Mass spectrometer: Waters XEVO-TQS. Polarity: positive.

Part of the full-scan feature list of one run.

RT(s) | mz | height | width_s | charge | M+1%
1073 | 174.223 | 1.8e7 | 20 | - | -
1073 | 96.221 | 1.8e7 | 36 | - | -
1073 | 278.089 | 1.8e7 | 25 | - | -
1073 | 162.952 | 1.8e7 | 41 | - | -
1073 | 134.902 | 1.8e7 | 34 | - | -
1073 | 112.872 | 1.8e7 | 39 | - | -
1073 | 278.153 | 1.7e7 | 25 | - | -
1073 | 134.710 | 1.6e7 | 21 | - | -
1073 | 108.837 | 1.5e7 | 34 | - | -
1073 | 165.129 | 1.5e7 | 30 | - | -
1074 | 146.686 | 2.0e7 | 304 | - | -
1074 | 129.907 | 2.0e7 | 39 | - | -
1074 | 137.784 | 2.0e7 | 36 | - | -
1074 | 147.711 | 2.0e7 | 20 | - | -
1074 | 278.602 | 1.9e7 | 613 | - | -
1074 | 147.775 | 1.9e7 | 23 | - | -
1074 | 195.292 | 1.8e7 | 75 | - | -
1074 | 150.656 | 1.8e7 | 40 | - | -
1074 | 194.971 | 1.7e7 | 90 | - | -
1074 | 135.223 | 1.7e7 | 53 | - | -
1074 | 164.937 | 1.6e7 | 28 | - | -
1074 | 139.770 | 1.6e7 | 18 | - | -
1074 | 163.272 | 1.6e7 | 34 | - | -
1074 | 140.154 | 1.6e7 | 19 | - | -
1074 | 140.090 | 1.6e7 | 19 | - | -
1074 | 140.026 | 1.6e7 | 23 | - | -
1074 | 179.346 | 1.5e7 | 8 | - | -
1074 | 160.967 | 1.4e7 | 12 | - | -
1074 | 190.040 | 1.4e7 | 10 | - | -
1075 | 121.262 | 2.0e7 | 73 | - | -
1075 | 139.257 | 2.0e7 | 63 | - | -
1075 | 135.095 | 2.0e7 | 38 | - | -
1075 | 177.041 | 2.0e7 | 73 | - | -
1075 | 147.903 | 1.9e7 | 25 | - | -
1075 | 116.202 | 1.8e7 | 34 | - | -
1075 | 129.779 | 1.8e7 | 77 | - | -
1075 | 173.903 | 1.8e7 | 19 | - | -
1075 | 176.849 | 1.8e7 | 28 | - | -
1075 | 174.095 | 1.7e7 | 42 | - | -
1075 | 178.898 | 1.7e7 | 37 | - | -
1075 | 195.356 | 1.7e7 | 41 | - | -
1075 | 162.760 | 1.7e7 | 40 | - | -
1075 | 179.282 | 1.7e7 | 25 | - | -
1075 | 173.775 | 1.7e7 | 23 | - | -
1075 | 147.583 | 1.7e7 | 32 | - | -
1075 | 137.720 | 1.7e7 | 30 | - | -
1075 | 177.233 | 1.6e7 | 36 | - | -
1075 | 165.001 | 1.6e7 | 30 | - | -
1075 | 122.222 | 1.6e7 | 4 | - | -
1075 | 124.144 | 1.6e7 | 22 | - | -
1075 | 178.706 | 1.6e7 | 7 | - | -
1075 | 164.873 | 1.5e7 | 22 | - | -
1075 | 219.177 | 1.5e7 | 48 | - | -
1076 | 109.030 | 1.9e7 | 50 | - | -
1076 | 96.157 | 1.9e7 | 33 | - | -
1076 | 124.208 | 1.9e7 | 28 | - | -
1076 | 95.901 | 1.8e7 | 39 | - | -
1076 | 129.651 | 1.8e7 | 24 | - | -
1076 | 176.785 | 1.5e7 | 19 | - | -
1076 | 69.514 | 1.5e7 | 8 | - | -
1076 | 162.696 | 1.5e7 | 36 | - | -
1076 | 194.779 | 1.5e7 | 22 | - | -
1076 | 106.852 | 1.5e7 | 8 | - | -
1076 | 121.902 | 1.5e7 | 12 | - | -
1077 | 129.715 | 2.0e7 | 28 | - | -
1077 | 138.617 | 1.9e7 | 16 | - | -
1077 | 148.223 | 1.9e7 | 24 | - | -
1077 | 120.685 | 1.9e7 | 77 | - | -
1077 | 95.837 | 1.8e7 | 42 | - | -
1077 | 175.376 | 1.8e7 | 21 | - | -
1077 | 173.839 | 1.8e7 | 18 | - | -
1077 | 177.169 | 1.8e7 | 27 | - | -
1077 | 116.010 | 1.8e7 | 36 | - | -
1077 | 135.031 | 1.8e7 | 56 | - | -
1077 | 96.285 | 1.7e7 | 34 | - | -
1077 | 130.292 | 1.7e7 | 37 | - | -
1077 | 147.839 | 1.7e7 | 38 | - | -
1077 | 123.823 | 1.7e7 | 22 | - | -
1077 | 148.287 | 1.7e7 | 30 | - | -
1077 | 219.049 | 1.6e7 | 43 | - | -
1077 | 137.656 | 1.6e7 | 13 | - | -
1077 | 138.297 | 1.6e7 | 9 | - | -
1077 | 115.754 | 1.6e7 | 10 | - | -
1077 | 89.368 | 1.5e7 | 15 | - | -
1077 | 165.193 | 1.4e7 | 12 | - | -
1077 | 176.208 | 1.4e7 | 14 | - | -
1078 | 116.266 | 2.0e7 | 18 | - | -
1078 | 148.159 | 2.0e7 | 22 | - | -
1078 | 115.946 | 2.0e7 | 21 | - | -
1078 | 138.169 | 2.0e7 | 37 | - | -
1078 | 130.163 | 2.0e7 | 29 | - | -
1078 | 115.818 | 2.0e7 | 19 | - | -
1078 | 138.041 | 1.8e7 | 40 | - | -
1078 | 191.065 | 1.8e7 | 35 | - | -
1078 | 173.967 | 1.7e7 | 37 | - | -
1078 | 139.898 | 1.7e7 | 28 | - | -
1078 | 137.848 | 1.7e7 | 36 | - | -
1078 | 147.647 | 1.7e7 | 29 | - | -
1078 | 115.882 | 1.7e7 | 35 | - | -
1078 | 139.706 | 1.6e7 | 7 | - | -
